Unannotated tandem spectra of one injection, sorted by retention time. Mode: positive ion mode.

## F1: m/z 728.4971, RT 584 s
389.251|4,447.298|4,563.387|3,728.500|100

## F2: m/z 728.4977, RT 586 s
337.106|39,338.111|8,447.288|4,563.384|5,728.498|100

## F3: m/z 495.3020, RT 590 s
494.567|100,495.303|20,495.571|34,495.632|3

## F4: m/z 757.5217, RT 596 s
445.288|2,505.332|3,563.369|3,737.496|3,755.467|5
757.520|100

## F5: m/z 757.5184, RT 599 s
203.057|5,505.332|6,757.518|100

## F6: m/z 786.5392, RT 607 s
184.075|9,186.123|4,190.902|4,284.815|4,337.108|4
389.256|3,447.290|3,563.373|6,786.539|100

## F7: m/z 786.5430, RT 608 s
184.069|5,284.811|4,447.294|3,621.424|4,679.456|4
786.539|100

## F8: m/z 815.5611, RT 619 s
99.082|4,186.127|4,190.905|3,337.108|11,505.338|3
563.370|5,565.386|3,621.424|5,815.562|100

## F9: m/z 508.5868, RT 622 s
203.057|5,270.319|4,282.314|4,508.584|100

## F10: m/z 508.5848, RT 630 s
492.546|5,508.582|100

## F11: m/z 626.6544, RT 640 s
478.993|6,541.012|15,542.011|6,559.019|6,623.033|100
624.034|58,625.035|8

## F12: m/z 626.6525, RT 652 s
393.975|5,477.986|4,478.996|6,541.012|12,542.013|5
559.025|4,622.037|5,623.033|100,624.034|55,625.035|7

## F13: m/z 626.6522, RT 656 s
190.901|4,476.994|5,541.008|14,542.009|8,559.023|4
622.026|4,623.032|100,624.035|66,625.036|6

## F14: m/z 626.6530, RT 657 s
190.904|4,478.987|5,541.009|13,542.019|4,559.017|5
623.034|100,624.032|56,625.038|9

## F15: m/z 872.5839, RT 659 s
190.901|14,203.053|8,337.106|5,365.138|3,417.244|5
475.281|4,533.327|6,591.372|3,592.382|3,649.415|5
765.490|3,766.488|3,849.573|4,870.594|5,872.576|100

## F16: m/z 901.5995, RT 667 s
87.043|2,115.073|2,157.121|3,190.904|3,200.120|3
203.127|3,206.140|3,258.168|3,417.249|5,475.287|6
476.288|3,533.334|4,591.380|3,649.420|4,650.416|3
707.450|4,765.505|5,823.535|2,881.581|4,899.124|6
899.617|4,901.599|100

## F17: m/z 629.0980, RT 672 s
190.904|3,203.056|4,231.088|5,284.812|4,302.826|3
629.094|100

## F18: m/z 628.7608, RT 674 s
158.966|4,190.905|7,231.082|3,409.262|3,505.349|3
628.760|100

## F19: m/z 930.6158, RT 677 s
59.054|2,99.082|2,117.092|3,157.121|3,190.902|3
200.120|4,203.122|2,229.142|2,417.243|5,418.252|3
475.290|5,533.326|5,591.382|5,649.351|2,649.410|6
707.457|6,765.498|5,824.547|2,881.580|5,928.142|4
928.644|8,930.622|100

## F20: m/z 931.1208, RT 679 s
87.043|5,117.091|3,157.126|3,200.124|4,417.242|5
475.289|4,533.330|2,591.379|5,649.408|3,707.452|5
765.473|3,765.511|4,766.502|3,823.546|4,881.580|4
928.145|4,928.645|4,929.129|3,931.120|100

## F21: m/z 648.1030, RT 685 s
117.090|6,135.004|5,337.106|25,338.106|6,447.303|5
648.107|100

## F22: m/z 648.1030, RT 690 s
135.002|3,207.026|3,337.104|26,438.295|5,475.285|3
632.090|7,632.419|5,632.744|3,645.395|4,645.546|4
648.105|100

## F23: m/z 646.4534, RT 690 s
337.106|100,409.774|53,438.282|46,447.291|49,475.292|70
481.305|43,481.804|44,563.376|57,621.428|59,632.419|44

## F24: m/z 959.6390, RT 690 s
87.041|4,99.078|4,157.123|3,190.902|5,337.112|3
345.227|3,417.252|5,475.298|4,533.335|4,591.368|6
592.389|3,649.409|8,707.469|6,765.500|5,766.508|3
881.600|4,957.162|8,957.669|6,959.642|100

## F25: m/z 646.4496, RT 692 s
190.906|30,203.056|56,337.108|100,475.280|36,481.318|27
632.422|30

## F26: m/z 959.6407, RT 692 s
87.045|6,284.807|4,352.815|4,417.245|3,475.294|4
649.423|5,765.497|4,957.157|5,959.641|100

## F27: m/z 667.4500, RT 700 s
226.952|3,284.817|5,389.253|5,409.261|4,452.287|3
467.309|5,475.292|3,481.314|4,505.338|5,651.767|6
652.104|3,667.450|100

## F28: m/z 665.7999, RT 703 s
158.964|100,337.106|38,417.252|41,438.291|52,447.296|51
452.287|41,651.449|56,663.467|41

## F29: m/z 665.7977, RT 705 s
158.967|100,186.129|69,190.907|58,197.111|54,203.052|64
226.956|65,389.254|65,417.238|62,447.291|60,467.314|71
481.811|53,554.387|56,591.376|54,651.425|53,652.100|72

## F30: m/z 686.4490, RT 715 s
87.045|3,337.109|3,417.251|3,418.264|2,423.269|3
447.293|3,452.292|4,533.343|3,539.347|3,671.116|5
684.437|3,684.541|3,686.451|100

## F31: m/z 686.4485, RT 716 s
190.907|4,394.241|4,452.284|3,475.289|3,533.333|4
568.368|3,591.376|5,621.412|3,649.413|4,670.777|5
671.440|4,686.451|100

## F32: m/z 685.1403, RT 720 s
135.003|81,409.263|100,423.257|93,475.289|67,505.351|80
671.114|96,683.429|96

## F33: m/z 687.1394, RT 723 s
380.250|7,389.254|4,409.259|4,496.323|5,525.851|4
554.375|4,685.357|5,685.438|34,687.135|100

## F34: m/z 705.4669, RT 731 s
417.247|5,423.264|5,475.297|5,481.314|5,525.358|6
591.367|6,621.420|5,649.398|6,690.133|9,690.461|5
705.465|100

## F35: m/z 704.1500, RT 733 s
539.351|100,690.132|80,690.453|81,690.801|81,691.485|83

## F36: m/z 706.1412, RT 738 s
117.092|6,175.130|6,203.056|6,365.139|10,380.243|5
409.269|6,423.262|5,438.286|9,447.297|12,466.311|5
481.302|6,496.321|5,525.345|9,583.398|9,679.461|5
690.803|5,703.555|6,704.453|5,706.145|100

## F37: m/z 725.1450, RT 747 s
452.290|6,475.290|5,481.310|7,649.405|5,685.433|11
707.468|7,709.480|12,709.729|6,709.812|6,725.147|100

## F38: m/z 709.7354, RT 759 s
132.986|6,203.052|6,351.223|6,365.137|5,409.270|6
467.305|8,583.397|6,583.888|6,641.440|5,706.146|10
706.479|9,706.807|8,709.734|100

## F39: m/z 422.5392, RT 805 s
112.992|17,131.002|100,134.995|10,149.013|63,167.023|31
252.910|11,262.906|9,357.207|10

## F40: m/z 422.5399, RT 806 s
131.002|100,149.014|85,167.023|36,260.910|14,393.967|14

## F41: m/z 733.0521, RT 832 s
115.037|10,131.002|30,149.012|40,167.021|15,377.027|14
386.019|11,602.015|14,622.025|91,623.032|12,644.012|100
645.016|9

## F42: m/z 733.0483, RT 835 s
131.003|17,149.012|33,167.019|13,377.015|44,386.021|9
602.024|16,622.030|82,640.996|10,644.010|100,645.016|8

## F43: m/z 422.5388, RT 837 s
131.001|100,149.012|96,167.023|66,266.932|22,393.973|27

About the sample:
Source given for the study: food fermentation metagenome
MS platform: maXis
Preparation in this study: Ethanol extraction of fermented liquids; C18 reversed-phase UHPLC, Bruker maXis Impact, positive polarity LC-MS/MS.
This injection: food ontology: agave sap; setting: beverage; material: Tequila; extract: ethanol; method: C18 RP-UHPLC, positive mode, maXis Impact
Title: GFOP - Food - Plate3 fermentedLQ
